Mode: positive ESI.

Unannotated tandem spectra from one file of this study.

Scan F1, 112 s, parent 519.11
peak_mz: 50.06, 51.24, 57.17, 62.25, 109.86, 120.78, 151.04, 151.05, 190.26, 195.00, 221.12, 237.74
INTENSITY: 9, 9, 8, 10, 11, 9, 100, 33, 10, 9, 10, 10

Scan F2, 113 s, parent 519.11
peak_mz: 59.32, 79.74, 103.67, 103.98, 151.04, 161.02, 173.02, 203.61, 207.03, 221.12, 247.67, 357.06, 361.48, 451.54
INTENSITY: 5, 6, 6, 5, 52, 8, 100, 5, 7, 11, 5, 44, 8, 6

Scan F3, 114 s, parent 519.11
peak_mz: 51.09, 57.93, 59.09, 92.16, 114.39, 136.08, 151.04, 210.22, 221.11, 241.77, 263.45, 424.13
INTENSITY: 16, 16, 16, 18, 19, 17, 100, 19, 22, 17, 18, 16

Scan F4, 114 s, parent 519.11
peak_mz: 66.58, 66.76, 76.93, 77.91, 80.83, 101.29, 102.14, 113.38, 151.04, 173.02, 221.13, 268.07, 357.06
INTENSITY: 12, 14, 13, 13, 14, 12, 14, 13, 59, 100, 16, 15, 63

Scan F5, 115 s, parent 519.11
peak_mz: 52.90, 69.89, 87.00, 109.09, 172.77, 173.02, 215.13, 263.95, 282.69, 304.27, 357.06, 519.11
INTENSITY: 5, 5, 6, 5, 5, 25, 32, 5, 5, 5, 100, 6

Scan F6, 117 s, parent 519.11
peak_mz: 56.75, 66.95, 67.40, 141.73, 151.04, 158.11, 162.60, 221.12, 229.82, 316.24, 390.84, 500.77
INTENSITY: 83, 80, 70, 85, 100, 94, 72, 97, 91, 83, 81, 84

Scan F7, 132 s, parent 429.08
peak_mz: 56.32, 74.94, 83.18, 102.45, 132.89, 215.70, 244.82, 334.09, 348.91
INTENSITY: 24, 23, 27, 27, 29, 28, 25, 100, 27

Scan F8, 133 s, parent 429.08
peak_mz: 50.80, 51.97, 66.11, 79.09, 221.11, 334.09, 364.74
INTENSITY: 36, 43, 46, 43, 55, 100, 46

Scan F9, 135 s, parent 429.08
peak_mz: 107.19, 221.12
INTENSITY: 80, 100

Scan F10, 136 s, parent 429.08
peak_mz: 53.26, 54.50, 74.46, 118.18, 334.09, 364.23, 375.80, 383.78
INTENSITY: 40, 45, 51, 49, 100, 50, 49, 54

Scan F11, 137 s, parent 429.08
peak_mz: 88.01, 161.48, 215.72, 215.75, 249.84, 329.00, 334.09, 349.12
INTENSITY: 22, 27, 51, 100, 29, 24, 26, 97

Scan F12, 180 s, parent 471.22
peak_mz: 52.36, 52.36, 81.07, 105.11, 143.02, 161.03, 169.82, 185.03, 203.04, 232.05, 275.07, 335.10, 357.18, 471.22
INTENSITY: 2, 2, 3, 1, 2, 2, 2, 2, 3, 2, 2, 12, 2, 100

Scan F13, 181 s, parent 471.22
peak_mz: 52.36, 52.36, 215.43, 304.25, 335.10, 357.17, 471.22
INTENSITY: 3, 1, 2, 1, 3, 1, 100

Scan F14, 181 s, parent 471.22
peak_mz: 55.48, 55.72, 81.07, 104.49, 161.03, 221.11, 337.99, 397.61, 398.68
INTENSITY: 76, 68, 89, 93, 100, 86, 73, 76, 65

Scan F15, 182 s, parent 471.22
peak_mz: 60.35, 65.16, 81.07, 98.49, 114.46, 165.05, 186.84, 335.05, 335.09, 401.76, 471.15, 471.22
INTENSITY: 5, 4, 5, 4, 5, 6, 5, 4, 18, 4, 8, 100

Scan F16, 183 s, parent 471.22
peak_mz: 59.86, 78.98, 83.05, 153.19, 212.39, 221.12, 231.95, 471.22
INTENSITY: 10, 9, 9, 9, 11, 12, 9, 100

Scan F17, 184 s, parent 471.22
peak_mz: 66.15, 80.65, 82.29, 90.53, 135.52, 161.30, 163.89, 221.11, 432.16
INTENSITY: 73, 69, 83, 71, 88, 78, 91, 94, 100

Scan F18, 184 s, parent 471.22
peak_mz: 54.81, 56.66, 67.69, 215.42, 225.61, 253.55, 258.57, 304.25, 471.22
INTENSITY: 2, 2, 2, 16, 3, 3, 3, 3, 100

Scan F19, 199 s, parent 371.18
peak_mz: 206.09, 343.19, 353.17, 371.18
INTENSITY: 50, 9, 2, 100

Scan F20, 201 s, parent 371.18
peak_mz: 52.93, 72.22, 88.64, 165.45, 206.09, 220.77, 221.11
INTENSITY: 65, 48, 44, 51, 55, 52, 100

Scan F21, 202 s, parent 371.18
peak_mz: 53.45, 54.55, 55.47, 55.49, 59.08, 167.03, 176.06, 188.00, 206.09, 222.32, 343.19, 371.18
INTENSITY: 2, 2, 2, 2, 2, 2, 2, 2, 46, 2, 9, 100

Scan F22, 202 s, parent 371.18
peak_mz: 57.13, 75.43, 80.46, 86.85, 93.55, 95.82, 118.98, 135.95, 157.29, 221.11, 222.87, 301.36
INTENSITY: 50, 53, 56, 56, 54, 54, 64, 75, 57, 100, 63, 57

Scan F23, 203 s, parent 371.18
peak_mz: 133.02, 206.09, 221.11, 343.19, 353.17, 371.18
INTENSITY: 1, 24, 1, 1, 5, 100

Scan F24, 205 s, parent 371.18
peak_mz: 206.09, 343.19, 353.17, 371.13, 371.18
INTENSITY: 20, 1, 6, 1, 100

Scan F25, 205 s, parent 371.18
peak_mz: 92.79, 206.09, 353.17, 371.04, 371.18, 371.27, 371.29
INTENSITY: 1, 3, 3, 1, 100, 1, 1

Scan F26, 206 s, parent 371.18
peak_mz: 206.09, 206.11, 353.17, 371.18
INTENSITY: 19, 1, 6, 100

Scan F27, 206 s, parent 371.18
peak_mz: 92.79, 206.09, 353.17, 371.07, 371.18, 371.33
INTENSITY: 1, 2, 2, 1, 100, 1

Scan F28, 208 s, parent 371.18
peak_mz: 206.09, 353.17, 371.07, 371.18
INTENSITY: 3, 3, 1, 100

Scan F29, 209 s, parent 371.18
peak_mz: 87.24, 92.08, 206.09, 221.10, 282.24, 353.17, 371.18
INTENSITY: 1, 1, 18, 1, 1, 6, 100

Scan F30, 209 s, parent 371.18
peak_mz: 50.33, 66.08, 82.00, 93.82, 159.58, 164.93, 200.37
INTENSITY: 90, 86, 88, 84, 100, 95, 94

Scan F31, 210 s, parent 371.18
peak_mz: 206.09, 353.17, 371.18, 371.29
INTENSITY: 2, 2, 100, 1

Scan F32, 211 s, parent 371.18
peak_mz: 206.09, 216.29, 353.17, 371.07, 371.18
INTENSITY: 3, 2, 3, 1, 100

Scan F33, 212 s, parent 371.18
peak_mz: 50.88, 52.74, 58.36, 69.19, 79.35, 89.79, 114.44, 206.09, 257.09, 275.02, 308.21, 371.18
INTENSITY: 2, 2, 2, 2, 2, 2, 2, 20, 3, 3, 2, 100

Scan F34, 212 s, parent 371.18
peak_mz: 50.28, 51.78, 55.58, 58.06, 72.33, 80.31, 84.39, 86.70, 127.16
INTENSITY: 96, 86, 99, 84, 100, 86, 100, 91, 99

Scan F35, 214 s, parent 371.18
peak_mz: 63.90, 101.39, 145.97, 150.63, 162.76, 217.30, 221.12, 371.18
INTENSITY: 3, 4, 4, 4, 3, 4, 6, 100

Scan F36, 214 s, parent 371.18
peak_mz: 57.14, 63.40, 136.24, 143.83, 159.73, 221.11, 221.13, 341.13
INTENSITY: 67, 71, 82, 80, 96, 100, 99, 81

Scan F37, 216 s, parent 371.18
peak_mz: 64.38, 135.41, 153.44, 163.95, 212.93, 216.27, 216.30, 232.56, 274.90, 353.17, 371.18
INTENSITY: 2, 2, 2, 2, 2, 4, 6, 2, 2, 45, 100

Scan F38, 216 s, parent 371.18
peak_mz: 55.67, 72.73, 81.94, 96.22, 110.58, 118.65, 131.68, 132.38, 157.10, 230.52, 247.71
INTENSITY: 68, 76, 82, 72, 85, 100, 94, 82, 79, 95, 84

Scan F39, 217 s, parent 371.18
peak_mz: 69.97, 136.83, 139.64, 216.15, 221.12, 353.17, 371.18
INTENSITY: 5, 6, 7, 5, 8, 51, 100

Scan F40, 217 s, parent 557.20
peak_mz: 70.68, 98.57, 99.60, 108.06, 146.93, 159.04, 170.78, 181.03, 281.07, 299.07, 351.07, 461.56
INTENSITY: 14, 16, 14, 17, 13, 29, 15, 19, 100, 30, 16, 17

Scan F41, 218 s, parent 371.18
peak_mz: 63.59, 85.65, 85.88, 100.89, 104.11, 135.12, 141.91, 142.27, 176.36, 203.70, 206.09, 307.47, 353.17, 371.18
INTENSITY: 5, 5, 4, 5, 5, 5, 5, 5, 5, 5, 6, 5, 19, 100

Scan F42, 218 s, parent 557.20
peak_mz: 51.48, 59.55, 67.46, 155.95, 159.04, 208.87, 221.13, 231.68, 242.09, 395.14, 398.12, 557.20
INTENSITY: 8, 8, 9, 11, 100, 11, 15, 10, 10, 83, 13, 48

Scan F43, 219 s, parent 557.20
peak_mz: 50.95, 51.67, 65.48, 81.12, 122.57, 145.85, 159.94, 179.29
INTENSITY: 69, 84, 66, 86, 77, 78, 82, 100

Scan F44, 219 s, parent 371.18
peak_mz: 71.59, 72.85, 89.26, 93.22, 146.11, 215.71, 216.28, 216.31, 246.30, 346.39, 353.17, 353.22, 357.28, 371.18
INTENSITY: 1, 1, 1, 1, 1, 1, 2, 2, 1, 1, 20, 1, 1, 100

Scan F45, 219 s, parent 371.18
peak_mz: 52.07, 58.50, 66.01, 67.38, 86.52, 157.73, 170.71, 205.70, 206.09, 208.65, 221.13, 309.88, 353.17, 371.18
INTENSITY: 5, 5, 5, 4, 5, 5, 5, 5, 8, 5, 9, 5, 25, 100

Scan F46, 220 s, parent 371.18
peak_mz: 56.80, 76.85, 79.70, 83.71, 85.85, 106.26, 124.76, 174.47, 195.59, 216.29, 353.17, 371.18
INTENSITY: 1, 1, 1, 1, 1, 1, 1, 2, 1, 9, 12, 100

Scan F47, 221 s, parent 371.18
peak_mz: 55.02, 55.05, 88.68, 116.09, 141.34, 149.31, 221.13, 331.58
INTENSITY: 67, 81, 85, 100, 88, 77, 80, 99

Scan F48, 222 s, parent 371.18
peak_mz: 60.62, 66.86, 70.96, 90.09, 133.91, 193.28, 200.88, 216.30, 304.25, 353.17, 371.18
INTENSITY: 2, 2, 2, 3, 2, 3, 3, 15, 3, 6, 100

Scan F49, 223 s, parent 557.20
peak_mz: 58.62, 159.04, 221.15
INTENSITY: 51, 100, 62

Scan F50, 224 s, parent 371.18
peak_mz: 81.11, 83.46, 188.93, 221.12, 233.56, 261.99, 371.18
INTENSITY: 67, 72, 85, 83, 79, 92, 100

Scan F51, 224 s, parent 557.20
peak_mz: 77.08, 137.88, 186.23, 214.96, 214.98, 219.64, 236.06, 304.23, 304.27, 307.93, 365.25, 395.15, 557.20
INTENSITY: 8, 7, 7, 48, 17, 7, 7, 10, 10, 8, 8, 45, 100

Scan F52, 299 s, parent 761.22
peak_mz: 199.06, 343.10, 397.09, 411.07, 412.11, 425.08, 426.09, 440.11, 441.11, 603.17, 687.19, 731.18, 761.22
INTENSITY: 8, 37, 19, 87, 3, 7, 37, 68, 100, 7, 6, 9, 10

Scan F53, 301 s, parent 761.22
peak_mz: 62.28, 85.48, 88.58, 146.11, 147.36, 154.54, 302.48, 367.04, 382.06, 411.07, 531.97, 533.06
INTENSITY: 7, 6, 7, 6, 6, 8, 6, 100, 63, 8, 7, 6

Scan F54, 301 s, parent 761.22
peak_mz: 199.06, 343.10, 397.09, 411.07, 412.11, 425.08, 426.09, 440.11, 441.11, 521.16, 603.17, 687.19, 731.17, 761.23
INTENSITY: 7, 37, 21, 85, 3, 8, 33, 71, 100, 4, 6, 8, 9, 10

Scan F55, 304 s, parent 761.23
peak_mz: 55.42, 95.71, 112.20, 135.75, 223.79, 239.54, 247.54, 269.84, 285.49, 290.82, 290.89, 304.25, 329.08
INTENSITY: 77, 71, 100, 94, 77, 78, 79, 81, 77, 72, 87, 81, 79

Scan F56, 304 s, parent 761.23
peak_mz: 64.25, 71.50, 264.52, 374.75, 382.07, 397.09, 411.07, 440.10
INTENSITY: 10, 14, 12, 11, 19, 26, 100, 15

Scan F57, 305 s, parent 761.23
peak_mz: 55.98, 67.21, 75.57, 88.98, 96.52, 218.23, 221.10, 221.13, 286.21, 318.45, 436.69, 593.47
INTENSITY: 71, 78, 81, 76, 85, 100, 91, 83, 89, 84, 91, 88

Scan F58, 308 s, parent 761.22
peak_mz: 54.90, 91.32, 92.23, 102.31, 221.11, 286.38, 441.24
INTENSITY: 61, 52, 51, 47, 100, 58, 54

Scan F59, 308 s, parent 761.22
peak_mz: 53.71, 54.34, 100.76, 304.26, 337.82, 343.10, 389.12, 397.09, 411.07, 426.09, 440.11, 441.11
INTENSITY: 6, 6, 7, 23, 6, 34, 6, 26, 64, 28, 73, 100

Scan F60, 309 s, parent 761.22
peak_mz: 72.69, 72.87, 140.10, 141.34, 145.66, 211.56, 281.19, 382.06, 397.09, 411.07, 426.09, 440.10, 620.10
INTENSITY: 9, 10, 8, 9, 9, 10, 10, 10, 16, 100, 10, 17, 11

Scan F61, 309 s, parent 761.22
peak_mz: 55.24, 57.11, 112.83, 123.40, 221.12, 548.41, 573.49, 617.13
INTENSITY: 49, 55, 56, 47, 100, 58, 49, 49

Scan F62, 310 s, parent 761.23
peak_mz: 58.17, 71.30, 99.65, 178.63, 267.08, 288.66, 304.24, 343.10, 411.07, 425.09, 426.09, 440.11, 441.11
INTENSITY: 11, 10, 11, 11, 11, 11, 20, 21, 61, 41, 17, 41, 100

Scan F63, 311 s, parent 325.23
peak_mz: 51.60, 59.00, 77.01, 85.45, 111.85, 140.19, 167.51, 273.43, 289.20, 304.25, 305.20, 307.21, 325.22
INTENSITY: 13, 16, 32, 14, 14, 13, 14, 15, 100, 44, 16, 73, 24

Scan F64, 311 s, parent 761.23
peak_mz: 163.63, 212.24, 236.84, 265.18, 304.24, 343.10, 411.07, 425.08, 440.11, 441.12, 653.15
INTENSITY: 17, 17, 16, 17, 21, 57, 66, 100, 83, 96, 18

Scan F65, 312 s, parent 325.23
peak_mz: 55.40, 61.02, 120.86, 222.31, 234.82, 289.20, 307.21, 325.23
INTENSITY: 4, 4, 4, 5, 5, 67, 100, 63

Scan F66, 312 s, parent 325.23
peak_mz: 216.85, 289.20, 307.21, 325.14, 325.23
INTENSITY: 1, 6, 9, 1, 100

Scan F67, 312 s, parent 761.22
peak_mz: 74.19, 114.98, 140.38, 221.12, 411.07, 425.08, 443.23
INTENSITY: 25, 23, 22, 30, 50, 100, 22

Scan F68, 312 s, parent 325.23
peak_mz: 51.17, 59.33, 59.92, 69.07, 70.40, 72.01, 77.01, 77.75, 122.68, 289.20, 290.48, 300.04, 304.25, 307.21
INTENSITY: 23, 23, 21, 24, 24, 21, 88, 21, 22, 52, 22, 26, 55, 100

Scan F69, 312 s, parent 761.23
peak_mz: 56.29, 81.48, 90.56, 95.92, 96.15, 138.74, 149.43, 191.03, 221.11, 229.59, 626.44, 660.49
INTENSITY: 76, 81, 72, 91, 90, 88, 89, 86, 100, 96, 100, 90

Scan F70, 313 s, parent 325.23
peak_mz: 50.44, 59.38, 79.86, 87.36, 143.79, 159.21, 221.11, 229.84, 289.20, 307.21, 325.23
INTENSITY: 9, 8, 9, 9, 10, 13, 13, 11, 99, 100, 74

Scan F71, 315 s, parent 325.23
peak_mz: 59.50, 59.52, 59.93, 63.78, 65.58, 70.39, 73.12, 76.30, 82.68, 99.35, 102.80, 111.13, 114.80
INTENSITY: 80, 89, 84, 90, 80, 84, 83, 82, 98, 92, 100, 90, 99

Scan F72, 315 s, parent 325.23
peak_mz: 63.23, 81.00, 91.27, 99.03, 133.54, 179.48, 216.84, 216.86, 217.12, 223.79, 307.21, 325.23
INTENSITY: 4, 4, 4, 4, 4, 4, 19, 4, 4, 4, 7, 100

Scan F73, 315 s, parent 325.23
peak_mz: 67.69, 86.12, 86.47, 96.56, 100.94, 148.29, 221.11, 221.13, 248.22, 289.20, 307.21, 325.22
INTENSITY: 22, 23, 22, 23, 21, 24, 30, 28, 21, 33, 100, 43

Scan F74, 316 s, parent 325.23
peak_mz: 63.31, 64.93, 84.32, 90.06, 94.55, 216.83, 254.25, 307.21, 325.23
INTENSITY: 5, 6, 6, 6, 7, 27, 6, 8, 100

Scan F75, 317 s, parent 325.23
peak_mz: 61.65, 62.74, 63.76, 142.32, 149.45, 185.50, 319.12
INTENSITY: 80, 77, 97, 86, 89, 100, 88

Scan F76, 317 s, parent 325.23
peak_mz: 54.40, 63.18, 77.38, 93.45, 105.46, 305.82, 307.21, 325.23
INTENSITY: 55, 65, 68, 67, 62, 68, 100, 64

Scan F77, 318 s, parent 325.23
peak_mz: 57.29, 64.40, 101.37, 147.03, 216.83, 216.85, 325.23
INTENSITY: 18, 15, 18, 19, 30, 17, 100

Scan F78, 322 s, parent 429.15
peak_mz: 50.51, 59.27, 61.43, 84.37, 159.78, 177.65, 221.10, 221.12, 225.02, 241.66, 281.83, 391.26
INTENSITY: 49, 49, 52, 60, 62, 59, 65, 100, 67, 70, 55, 68

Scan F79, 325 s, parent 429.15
peak_mz: 63.71, 73.95, 123.01, 125.80, 138.03, 139.27, 171.31, 197.93, 221.11
INTENSITY: 43, 41, 65, 49, 100, 53, 42, 48, 52

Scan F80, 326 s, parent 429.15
peak_mz: 75.17, 75.45, 86.04, 102.50, 102.94, 114.79, 138.03, 215.52, 221.12, 266.70, 383.50
INTENSITY: 54, 58, 52, 51, 50, 61, 100, 66, 85, 56, 71

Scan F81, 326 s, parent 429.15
peak_mz: 137.02, 138.03, 314.11, 315.12, 385.16, 428.97, 429.15, 429.29
INTENSITY: 3, 3, 7, 13, 1, 1, 100, 1

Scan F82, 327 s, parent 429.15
peak_mz: 52.84, 61.46, 96.12, 147.26, 148.53, 154.45, 221.12
INTENSITY: 70, 65, 77, 77, 71, 71, 100

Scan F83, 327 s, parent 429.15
peak_mz: 137.02, 138.03, 215.73, 314.11, 315.12, 429.15
INTENSITY: 3, 3, 3, 6, 13, 100

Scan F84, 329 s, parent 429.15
peak_mz: 50.40, 51.18, 70.24, 78.06, 87.07, 118.84, 119.00, 135.03, 297.86
INTENSITY: 91, 81, 85, 83, 100, 91, 96, 88, 96

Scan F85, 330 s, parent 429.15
peak_mz: 59.43, 66.25, 105.57, 105.58, 133.41, 187.55, 198.56, 217.43, 221.12
INTENSITY: 57, 60, 59, 55, 61, 60, 62, 61, 100

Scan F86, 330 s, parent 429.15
peak_mz: 85.59, 105.32, 120.58, 125.95, 127.26, 137.02, 138.03, 138.98, 203.97, 221.11, 314.11, 315.12, 333.24, 429.15
INTENSITY: 7, 8, 7, 8, 7, 10, 15, 8, 7, 8, 33, 17, 7, 100

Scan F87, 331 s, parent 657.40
peak_mz: 69.77, 71.52, 80.37, 128.55, 185.04, 495.34, 619.21, 657.39
INTENSITY: 5, 4, 6, 5, 100, 62, 5, 25

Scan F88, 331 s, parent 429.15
peak_mz: 53.27, 70.43, 70.43, 94.93, 110.92, 137.02, 138.03, 221.13, 314.11, 315.12, 381.18, 389.94, 429.15
INTENSITY: 1, 1, 1, 1, 1, 2, 1, 2, 7, 15, 1, 1, 100

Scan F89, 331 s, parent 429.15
peak_mz: 53.30, 90.37, 92.16, 126.70, 138.03, 175.14, 182.40, 221.13, 241.93, 242.65, 283.98, 314.11, 315.12, 429.15
INTENSITY: 8, 8, 10, 9, 21, 11, 10, 10, 11, 11, 10, 18, 19, 100

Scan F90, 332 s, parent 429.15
peak_mz: 52.25, 61.20, 66.83, 68.79, 76.18, 128.18, 149.06, 150.88, 171.96
INTENSITY: 80, 76, 87, 84, 78, 80, 92, 100, 91

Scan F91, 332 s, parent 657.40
peak_mz: 86.12, 107.62, 126.51, 169.25, 185.04, 196.12, 221.13, 273.38, 495.34, 566.10, 657.40
INTENSITY: 9, 8, 8, 8, 100, 9, 11, 10, 82, 11, 31
